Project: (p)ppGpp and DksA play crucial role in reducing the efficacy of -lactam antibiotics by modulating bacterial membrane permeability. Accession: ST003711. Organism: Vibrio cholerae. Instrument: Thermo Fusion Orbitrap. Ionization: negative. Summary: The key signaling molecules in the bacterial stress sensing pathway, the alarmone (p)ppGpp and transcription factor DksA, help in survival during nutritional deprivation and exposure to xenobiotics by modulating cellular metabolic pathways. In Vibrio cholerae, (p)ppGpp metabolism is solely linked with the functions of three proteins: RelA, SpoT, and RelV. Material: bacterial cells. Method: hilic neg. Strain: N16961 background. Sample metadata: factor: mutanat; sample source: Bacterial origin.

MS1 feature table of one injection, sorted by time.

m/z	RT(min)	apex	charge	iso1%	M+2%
490.490	2.06	2.9e4	-	-	-
678.331	2.06	2.7e4	-	-	-
658.001	2.06	2.6e4	-	-	-
678.997	2.06	2.3e4	-	-	-
478.294	2.06	2.1e4	-	-	-
553.991	2.06	2.0e4	-	-	-
844.317	2.06	2.0e4	-	-	-
642.330	2.06	1.9e4	-	-	-
276.480	2.06	1.9e4	-	-	-
843.651	2.06	1.9e4	-	-	-
784.005	2.06	1.9e4	-	-	-
930.263	2.06	1.9e4	-	-	-
384.483	2.06	1.7e4	-	-	-
604.331	2.06	1.6e4	-	-	-
518.656	2.06	1.5e4	3	86	-
892.009	2.06	1.4e4	1	91	-
679.662	2.06	1.3e4	-	-	-
570.993	2.06	1.3e4	-	-	-
749.002	2.06	1.3e4	-	-	-
946.675	2.06	1.2e4	-	-	-
835.760	2.06	1.2e4	-	-	-
889.013	2.06	1.0e4	2	121	-
746.339	2.06	9.1e3	-	-	-
452.279	2.09	4.1e4	-	-	-
783.672	2.09	3.3e4	-	-	-
553.325	2.09	3.0e4	-	-	-
675.668	2.09	2.8e4	-	-	-
942.016	2.09	2.7e4	-	-	-
874.673	2.09	2.6e4	-	-	-
837.757	2.09	2.3e4	2	92	-
463.655	2.09	2.1e4	-	-	-
871.345	2.09	2.0e4	-	-	-
444.656	2.09	2.0e4	-	-	-
878.258	2.09	1.8e4	2	96	-
657.335	2.09	1.8e4	-	-	-
983.343	2.09	1.8e4	-	-	-
927.012	2.09	1.6e4	-	-	-
698.662	2.09	1.6e4	-	-	-
588.661	2.09	1.5e4	-	-	-
728.006	2.09	1.5e4	-	-	-
